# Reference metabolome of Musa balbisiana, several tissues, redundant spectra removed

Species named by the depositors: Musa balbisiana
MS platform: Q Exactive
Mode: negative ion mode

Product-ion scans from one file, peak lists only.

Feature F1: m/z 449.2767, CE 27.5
59.013 : 27, 62.963 : 8, 71.013 : 14, 78.958 : 25, 80.974 : 12, 85.029 : 4, 89.023 : 10, 101.024 : 9, 113.024 : 5, 119.034 : 4, 149.000 : 6, 173.045 : 8, 241.218 : 10, 287.223 : 33, 313.075 : 4, 355.169 : 7, 385.179 : 9, 449.276 : 100

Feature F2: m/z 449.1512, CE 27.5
59.013 : 11, 62.963 : 20, 78.958 : 58, 80.974 : 26, 93.034 : 3, 149.000 : 15, 162.839 : 5, 173.045 : 12, 205.159 : 6, 242.983 : 4, 355.169 : 15, 385.180 : 17, 449.150 : 100

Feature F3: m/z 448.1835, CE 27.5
59.013 : 41, 61.987 : 100, 71.013 : 5, 89.023 : 4, 388.206 : 7

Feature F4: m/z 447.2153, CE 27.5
59.013 : 11, 78.958 : 52, 96.969 : 7, 152.995 : 100, 171.006 : 5, 447.216 : 15

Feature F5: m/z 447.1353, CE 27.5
59.013 : 2, 78.958 : 38, 96.969 : 2, 149.000 : 18, 158.925 : 2, 179.011 : 3, 431.103 : 2, 447.135 : 100

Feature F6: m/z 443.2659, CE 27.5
59.013 : 100, 91.039 : 6, 197.118 : 8, 291.197 : 7, 309.208 : 16

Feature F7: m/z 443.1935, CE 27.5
59.013 : 100, 71.013 : 15, 89.023 : 14, 101.023 : 12, 113.024 : 8, 119.034 : 8

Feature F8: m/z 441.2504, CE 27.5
59.013 : 100

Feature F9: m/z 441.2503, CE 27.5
59.013 : 100

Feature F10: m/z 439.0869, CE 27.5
78.958 : 39, 96.969 : 100

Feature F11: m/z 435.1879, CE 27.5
59.013 : 11, 71.013 : 11, 75.008 : 16, 85.028 : 14, 87.008 : 6, 99.008 : 8, 101.060 : 100, 113.024 : 19, 435.188 : 57

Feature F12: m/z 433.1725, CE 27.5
57.033 : 9, 59.013 : 33, 71.013 : 26, 72.992 : 8, 75.008 : 28, 85.028 : 31, 87.008 : 10, 89.023 : 7, 95.013 : 7, 99.008 : 18, 99.044 : 66, 101.060 : 78, 113.024 : 36, 117.019 : 6, 249.062 : 6, 349.114 : 8, 351.130 : 44, 433.172 : 100

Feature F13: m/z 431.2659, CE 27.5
59.013 : 28, 69.974 : 2, 71.013 : 13, 73.028 : 2, 78.958 : 3, 85.028 : 4, 89.023 : 11, 101.023 : 10, 113.023 : 5, 119.034 : 4, 152.995 : 8, 223.207 : 7, 251.203 : 3, 269.213 : 35, 270.216 : 4, 431.266 : 100

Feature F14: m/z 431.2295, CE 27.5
59.013 : 100, 71.013 : 9, 73.028 : 5, 89.023 : 6, 101.023 : 8, 113.024 : 5, 161.045 : 4, 371.208 : 5, 431.228 : 5

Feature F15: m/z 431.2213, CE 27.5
78.958 : 54, 96.969 : 8, 152.995 : 100, 431.221 : 8

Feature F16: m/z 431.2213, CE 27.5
78.958 : 69, 96.969 : 6, 152.995 : 100, 431.221 : 13

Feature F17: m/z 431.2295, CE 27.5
59.013 : 100, 71.013 : 8, 101.023 : 6, 113.024 : 5, 371.208 : 5, 389.219 : 5

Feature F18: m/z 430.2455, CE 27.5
59.013 : 26, 61.987 : 100, 96.959 : 5, 121.943 : 6

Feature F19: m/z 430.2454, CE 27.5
59.013 : 27, 61.987 : 100, 69.967 : 5

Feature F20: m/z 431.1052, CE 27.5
60.992 : 16, 88.987 : 100

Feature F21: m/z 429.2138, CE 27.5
59.013 : 100, 71.013 : 7, 101.023 : 4, 108.021 : 5, 152.011 : 6

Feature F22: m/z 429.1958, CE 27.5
99.925 : 5, 115.920 : 100, 116.920 : 6, 116.928 : 7, 172.954 : 6, 429.196 : 5

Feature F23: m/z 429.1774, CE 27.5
59.013 : 100, 69.033 : 48, 71.013 : 14, 73.028 : 4, 85.028 : 4, 89.023 : 11, 97.029 : 10, 99.008 : 13, 101.023 : 8, 107.049 : 4, 113.024 : 7, 185.009 : 43, 187.112 : 5, 223.134 : 25, 243.124 : 6, 267.124 : 27, 369.194 : 4

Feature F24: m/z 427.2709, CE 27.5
59.013 : 100, 293.213 : 12

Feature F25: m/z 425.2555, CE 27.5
59.013 : 100, 71.013 : 4, 291.197 : 6, 309.208 : 16

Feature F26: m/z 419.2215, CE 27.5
59.013 : 100, 60.917 : 22, 61.987 : 34, 70.877 : 54, 78.984 : 17, 88.987 : 72, 96.959 : 22, 287.072 : 45, 329.174 : 27

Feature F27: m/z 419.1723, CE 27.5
61.987 : 7, 137.024 : 16, 165.019 : 87, 166.022 : 5, 180.043 : 53, 195.066 : 100, 196.070 : 7, 223.098 : 9

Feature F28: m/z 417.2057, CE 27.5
50.007 : 13, 59.013 : 100, 61.987 : 35, 71.013 : 11, 75.008 : 17, 115.151 : 13, 125.993 : 10, 230.040 : 14, 255.234 : 13, 314.979 : 13, 357.155 : 19

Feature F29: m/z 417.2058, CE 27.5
59.013 : 32, 60.992 : 17, 61.987 : 7, 351.270 : 9, 353.285 : 100, 354.288 : 17, 369.281 : 14, 371.297 : 35, 373.308 : 5, 399.291 : 48, 400.297 : 7

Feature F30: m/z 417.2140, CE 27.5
59.013 : 100

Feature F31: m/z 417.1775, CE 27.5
59.013 : 100, 71.013 : 32, 73.028 : 6, 85.028 : 10, 89.023 : 32, 101.023 : 20, 113.024 : 15, 119.034 : 14, 143.034 : 5, 161.045 : 25, 173.045 : 8, 177.091 : 5, 179.056 : 7, 237.113 : 7, 357.156 : 34, 358.159 : 4, 417.177 : 14

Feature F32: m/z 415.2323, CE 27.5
74.990 : 6, 77.006 : 80, 337.218 : 100, 338.221 : 15, 415.232 : 20

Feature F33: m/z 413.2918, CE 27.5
59.013 : 100

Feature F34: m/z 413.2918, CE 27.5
59.013 : 100

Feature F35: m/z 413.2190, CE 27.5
59.013 : 100, 71.013 : 6, 101.023 : 4, 371.208 : 5

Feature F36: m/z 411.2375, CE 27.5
59.013 : 19, 71.013 : 7, 99.081 : 6, 165.128 : 23, 171.102 : 10, 193.084 : 23, 211.134 : 24, 221.116 : 7, 229.145 : 14, 231.100 : 14, 233.116 : 100, 234.119 : 7, 249.113 : 13, 251.115 : 24, 251.126 : 24, 329.234 : 60, 351.216 : 98, 352.219 : 10

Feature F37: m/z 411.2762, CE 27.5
59.013 : 100

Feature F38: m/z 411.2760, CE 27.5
59.013 : 100

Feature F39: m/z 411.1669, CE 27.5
59.013 : 43, 69.033 : 3, 71.013 : 27, 72.992 : 3, 85.028 : 6, 89.023 : 22, 101.023 : 17, 113.023 : 9, 119.034 : 8, 159.044 : 3, 173.060 : 5, 187.040 : 3, 187.076 : 22, 201.055 : 6, 202.063 : 34, 231.103 : 44, 232.106 : 4, 411.167 : 100

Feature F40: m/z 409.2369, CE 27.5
78.958 : 68, 96.969 : 5, 152.995 : 100, 409.237 : 18

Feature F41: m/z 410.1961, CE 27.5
59.013 : 4, 61.987 : 100, 293.213 : 4

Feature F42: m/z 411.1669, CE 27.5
59.013 : 5, 69.033 : 100, 97.028 : 20, 99.008 : 24, 141.019 : 6, 185.009 : 63, 411.164 : 11

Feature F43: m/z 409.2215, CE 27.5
59.013 : 34, 71.013 : 13, 80.916 : 17, 96.959 : 18, 165.128 : 19, 171.102 : 19, 187.040 : 14, 193.084 : 14, 202.063 : 24, 207.100 : 17, 211.134 : 17, 229.086 : 16, 230.095 : 13, 233.116 : 85, 251.115 : 31, 261.112 : 22, 327.218 : 44, 349.200 : 100

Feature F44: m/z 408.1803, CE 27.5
61.987 : 100

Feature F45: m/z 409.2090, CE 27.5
57.033 : 17, 59.013 : 100, 71.013 : 34, 73.029 : 5, 75.008 : 7, 83.013 : 5, 85.028 : 9, 89.023 : 22, 99.044 : 16, 101.023 : 24, 113.023 : 17, 119.034 : 11, 125.024 : 6, 161.045 : 21, 173.045 : 8, 187.133 : 8, 349.187 : 75, 350.190 : 5

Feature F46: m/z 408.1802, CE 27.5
61.987 : 100

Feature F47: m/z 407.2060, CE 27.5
59.013 : 39, 80.916 : 11, 111.081 : 12, 125.096 : 22, 171.102 : 26, 193.084 : 18, 201.113 : 61, 213.113 : 41, 223.095 : 95, 235.096 : 34, 241.093 : 25, 260.104 : 25, 278.114 : 42, 307.193 : 25, 325.203 : 100, 326.207 : 14, 329.174 : 73, 347.178 : 49

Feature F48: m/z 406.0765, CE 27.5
78.958 : 5, 258.069 : 16, 259.076 : 4, 263.054 : 4, 290.042 : 6, 291.049 : 45, 292.052 : 5, 319.044 : 100, 320.047 : 11

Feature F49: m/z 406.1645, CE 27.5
61.987 : 100

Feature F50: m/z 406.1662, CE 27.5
58.029 : 15, 59.013 : 43, 71.013 : 9, 74.024 : 29, 86.024 : 15, 99.055 : 25, 128.035 : 73, 133.069 : 19, 135.056 : 8, 143.046 : 100, 146.045 : 12, 167.082 : 8, 179.046 : 25, 210.088 : 24, 254.079 : 52, 272.090 : 65, 388.155 : 16, 406.166 : 95

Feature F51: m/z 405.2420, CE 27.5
56.899 : 11, 59.013 : 90, 61.987 : 100, 67.957 : 11, 75.008 : 16, 107.024 : 12, 341.727 : 12, 350.183 : 12

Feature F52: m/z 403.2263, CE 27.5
53.903 : 17, 59.013 : 82, 61.987 : 100, 68.902 : 18, 101.123 : 23, 152.996 : 27, 190.054 : 20, 321.033 : 31

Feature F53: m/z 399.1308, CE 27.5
59.013 : 91, 69.033 : 20, 71.013 : 71, 73.028 : 14, 85.028 : 29, 89.023 : 42, 101.024 : 55, 113.023 : 28, 160.016 : 27, 160.089 : 49, 161.045 : 30, 173.045 : 19, 175.040 : 33, 175.112 : 77, 185.009 : 17, 219.103 : 100, 251.114 : 91, 399.128 : 30

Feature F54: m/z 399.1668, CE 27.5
59.013 : 54, 71.013 : 38, 85.028 : 10, 89.023 : 27, 101.023 : 17, 113.024 : 12, 119.034 : 9, 145.065 : 6, 159.081 : 7, 160.089 : 50, 173.045 : 7, 173.097 : 10, 175.112 : 93, 176.115 : 6, 219.103 : 100, 220.106 : 7, 251.114 : 7, 399.167 : 72

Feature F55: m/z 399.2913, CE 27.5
59.013 : 2, 80.964 : 1, 399.291 : 100

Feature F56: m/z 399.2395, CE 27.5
59.013 : 100, 252.137 : 5

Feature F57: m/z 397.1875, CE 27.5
59.013 : 100, 71.013 : 18, 73.028 : 12, 85.028 : 5, 89.023 : 10, 101.023 : 15, 113.023 : 8, 119.034 : 4, 355.177 : 7

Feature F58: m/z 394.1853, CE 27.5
61.987 : 100, 394.185 : 7

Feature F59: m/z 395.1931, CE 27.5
59.013 : 100

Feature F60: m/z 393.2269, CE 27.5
59.012 : 22, 59.015 : 5, 61.986 : 16, 139.112 : 13, 171.102 : 26, 193.085 : 13, 193.123 : 11, 211.134 : 7, 215.105 : 5, 233.116 : 21, 293.213 : 19, 311.223 : 100, 312.227 : 12, 333.205 : 10, 393.225 : 29
